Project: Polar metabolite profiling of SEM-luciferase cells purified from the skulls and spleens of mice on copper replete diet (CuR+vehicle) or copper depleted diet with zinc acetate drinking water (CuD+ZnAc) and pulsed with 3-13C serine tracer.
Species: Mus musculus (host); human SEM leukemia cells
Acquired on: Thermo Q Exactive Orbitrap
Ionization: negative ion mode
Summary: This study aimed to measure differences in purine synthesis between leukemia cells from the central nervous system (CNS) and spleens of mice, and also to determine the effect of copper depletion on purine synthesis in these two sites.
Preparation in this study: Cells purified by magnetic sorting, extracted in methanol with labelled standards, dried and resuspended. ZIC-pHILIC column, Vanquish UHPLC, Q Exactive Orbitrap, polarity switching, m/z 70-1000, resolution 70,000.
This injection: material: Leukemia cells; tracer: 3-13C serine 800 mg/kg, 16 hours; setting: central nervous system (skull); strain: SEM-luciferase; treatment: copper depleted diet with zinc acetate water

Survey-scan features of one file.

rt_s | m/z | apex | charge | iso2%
513 | 373.040 | 2.9e7 | - | -
513 | 358.047 | 8.7e6 | - | -
513 | 175.046 | 7.8e6 | - | -
514 | 128.035 | 3.5e7 | - | -
515 | 156.023 | 3.6e7 | - | -
516 | 148.050 | 7.0e6 | - | -
516 | 175.090 | 5.7e6 | - | -
516 | 374.043 | 4.5e6 | - | -
518 | 102.056 | 5.6e7 | 1 | -
518 | 489.086 | 1.0e7 | 1 | 21
518 | 665.119 | 5.5e6 | 1 | -
518 | 406.010 | 4.1e6 | - | -
519 | 534.124 | 3.9e7 | 1 | 5
519 | 146.040 | 6.7e6 | - | -
519 | 848.189 | 5.0e6 | 1 | -
519 | 483.107 | 4.2e6 | - | -
520 | 313.053 | 1.1e8 | 1 | 14
520 | 157.022 | 1.1e7 | - | -
520 | 74.025 | 9.1e6 | - | -
520 | 396.999 | 7.1e6 | - | -
520 | 573.032 | 5.5e6 | 1 | -
521 | 146.046 | 1.1e9 | 1 | 1
521 | 156.023 | 8.1e7 | 2 | -
521 | 102.056 | 7.3e7 | 1 | -
521 | 147.049 | 6.3e7 | 1 | 1
521 | 164.012 | 1.1e7 | 2 | -
521 | 460.107 | 6.2e6 | 1 | -
521 | 329.031 | 5.6e6 | 1 | -
521 | 157.015 | 4.7e6 | - | -
522 | 128.036 | 1.6e8 | 1 | 1
522 | 138.020 | 1.9e7 | 1 | -
522 | 154.999 | 1.4e7 | - | -
522 | 385.063 | 6.9e6 | - | -
522 | 672.154 | 5.6e6 | 1 | 25
523 | 291.084 | 8.4e6 | 1 | -
523 | 146.040 | 6.9e6 | - | -
523 | 505.145 | 6.3e6 | - | -
523 | 182.010 | 4.4e6 | - | -
524 | 367.053 | 3.8e7 | 1 | -
524 | 390.082 | 1.3e7 | 1 | -
524 | 329.113 | 1.3e7 | 1 | -
524 | 375.039 | 1.1e7 | - | -
524 | 74.025 | 1.0e7 | - | -
524 | 168.043 | 9.4e6 | - | -
524 | 309.019 | 7.5e6 | - | -
524 | 358.092 | 6.9e6 | 1 | -
524 | 344.061 | 5.8e6 | - | -
524 | 104.035 | 5.4e6 | - | -
524 | 496.120 | 4.6e6 | 1 | -
526 | 106.996 | 1.5e7 | - | -
526 | 315.082 | 4.6e6 | 1 | -
527 | 131.083 | 9.8e6 | - | -
527 | 155.993 | 4.5e6 | - | -
528 | 182.059 | 1.8e7 | - | -
528 | 397.116 | 4.1e6 | - | -
529 | 214.049 | 6.7e7 | 1 | 1
529 | 96.970 | 1.9e7 | - | -
529 | 244.059 | 1.2e7 | 1 | -
531 | 174.041 | 2.1e7 | - | -
531 | 277.057 | 9.4e6 | - | -
531 | 137.041 | 4.4e6 | - | -
532 | 160.062 | 1.1e7 | 1 | -
532 | 88.040 | 4.6e6 | - | -
534 | 132.030 | 1.1e8 | 1 | 1
534 | 131.083 | 3.1e7 | 1 | -
534 | 96.970 | 1.5e7 | - | -
535 | 174.089 | 2.5e7 | 1 | -
535 | 272.054 | 4.1e6 | - | -
536 | 686.126 | 1.3e7 | 1 | 11
536 | 300.050 | 8.7e6 | 1 | -
536 | 306.986 | 5.0e6 | - | -
537 | 503.056 | 2.9e8 | 1 | 8
537 | 506.059 | 1.3e7 | - | -
537 | 307.066 | 7.9e6 | 1 | -
537 | 525.038 | 4.8e6 | 1 | -
538 | 153.997 | 3.0e8 | 1 | 5
538 | 304.062 | 2.6e8 | 1 | 5
538 | 435.079 | 1.5e7 | 1 | -
538 | 343.996 | 5.5e6 | 1 | -
539 | 251.024 | 1.6e7 | - | -
542 | 106.996 | 1.5e7 | - | -
542 | 123.999 | 1.3e7 | - | -
542 | 675.073 | 1.3e7 | - | -
542 | 426.956 | 6.3e6 | - | -
543 | 347.039 | 1.4e7 | - | -
545 | 171.007 | 1.7e8 | 1 | -
545 | 75.009 | 1.2e7 | - | -
545 | 352.998 | 1.0e7 | 1 | 57
545 | 175.995 | 4.5e6 | - | -
546 | 343.021 | 1.4e7 | 1 | 4
546 | 106.996 | 1.3e7 | - | -
546 | 99.009 | 5.2e6 | - | -
547 | 363.034 | 1.2e7 | 1 | -
550 | 146.046 | 2.1e7 | - | -
551 | 117.019 | 5.4e6 | - | -
552 | 94.981 | 1.2e7 | - | -
552 | 487.101 | 5.5e6 | 1 | -
553 | 337.056 | 2.1e7 | 1 | 41
553 | 106.996 | 1.3e7 | - | -
553 | 429.059 | 1.2e7 | 1 | 3
